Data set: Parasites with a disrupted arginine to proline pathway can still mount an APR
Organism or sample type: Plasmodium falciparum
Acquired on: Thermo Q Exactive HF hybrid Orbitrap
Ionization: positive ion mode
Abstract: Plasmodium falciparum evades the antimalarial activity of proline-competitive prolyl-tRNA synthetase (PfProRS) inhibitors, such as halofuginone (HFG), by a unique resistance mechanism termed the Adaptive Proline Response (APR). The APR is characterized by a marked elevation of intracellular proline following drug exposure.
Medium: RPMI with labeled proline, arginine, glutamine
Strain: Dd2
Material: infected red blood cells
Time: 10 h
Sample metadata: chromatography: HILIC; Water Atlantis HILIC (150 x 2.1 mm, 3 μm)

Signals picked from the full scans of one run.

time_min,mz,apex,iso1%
6.60,199.188,6.8e5,-
6.60,100.112,5.7e5,-
6.60,118.065,5.5e5,-
6.60,146.980,4.0e5,-
6.61,165.113,1.4e6,9
6.61,74.096,1.3e6,5
6.61,143.118,9.9e5,-
6.62,116.107,4.6e5,-
6.62,100.075,3.1e6,-
6.62,195.087,6.3e5,-
6.63,199.188,6.4e5,7
6.63,155.154,3.9e5,11
6.64,158.027,1.9e6,-
6.64,74.096,1.3e6,-
6.65,143.118,9.4e5,-
6.65,101.071,8.1e5,5
6.65,141.000,6.5e5,-
6.66,766.572,8.9e5,47
6.66,195.088,5.5e5,-
6.66,100.075,2.8e6,-
6.66,140.143,7.1e5,10
6.67,102.128,1.2e6,-
6.68,114.066,9.1e5,5
6.68,143.118,8.8e5,-
6.68,196.169,2.8e6,-
6.69,184.073,5.8e5,-
6.69,796.583,5.0e5,47
6.69,205.097,4.4e5,-
6.69,86.951,3.7e5,-
6.70,196.169,2.7e6,-
6.70,141.000,5.4e5,-
6.70,87.622,4.2e5,-
6.71,205.097,7.1e5,18
6.71,188.070,5.3e5,11
6.71,86.950,4.0e5,-
6.72,744.589,1.5e6,49
6.72,768.588,9.6e5,47
6.72,87.398,1.2e6,-
6.72,74.096,7.6e5,-
6.72,197.151,4.1e5,-
6.73,87.622,1.5e6,-
6.73,742.573,9.2e5,46
6.73,87.623,8.1e5,-
6.73,87.510,5.9e5,-
6.73,87.174,5.7e5,-
6.73,87.735,4.6e5,-
6.73,428.372,1.9e6,25
6.73,87.399,1.2e6,-
6.73,87.734,7.7e5,-
6.74,84.508,1.0e6,-
6.75,772.583,2.6e6,-
6.75,730.573,5.6e5,54
6.75,84.508,3.1e6,-
6.76,773.586,1.3e6,-
6.77,763.592,2.7e6,-
6.77,84.620,2.1e6,-
6.77,770.566,7.4e5,-
6.77,791.634,5.6e5,26
6.77,761.544,4.9e5,30
6.77,190.144,1.4e6,14
6.78,184.073,3.1e6,-
6.78,84.619,2.6e6,-
6.78,84.285,1.1e6,-
6.78,190.395,7.1e5,-
6.78,84.731,6.3e5,-
6.78,190.397,5.7e5,13
6.78,189.640,4.6e5,-
6.78,84.284,1.6e6,-
6.78,84.731,8.4e5,-
6.78,771.571,3.8e5,-
6.79,764.606,1.4e6,22
6.80,216.085,9.1e5,-
6.81,74.096,5.5e5,-
6.81,744.552,1.9e6,46
6.81,754.534,1.3e6,-
6.81,81.393,1.0e6,-
6.81,81.394,7.1e5,-
6.81,768.549,4.4e5,-
6.81,81.505,4.4e5,-
6.82,183.640,4.5e5,12
6.83,124.087,3.0e6,-
6.83,81.617,1.7e6,-
6.83,81.729,7.5e5,-
6.83,81.729,5.1e5,-
6.84,100.075,2.7e6,-
6.84,196.169,2.5e6,-
6.84,158.027,1.7e6,-
6.84,718.537,1.7e6,40
6.84,81.617,1.7e6,-
6.84,737.577,1.3e6,-
6.84,81.618,1.0e6,-
6.84,755.538,6.5e5,-
6.84,728.520,1.0e6,48
6.84,74.096,6.9e5,-
6.84,774.563,4.6e5,52
6.85,258.169,7.2e5,-
6.85,742.535,4.5e5,59
6.85,704.521,2.6e6,45
6.86,158.027,1.6e6,-
6.86,141.000,6.1e5,11
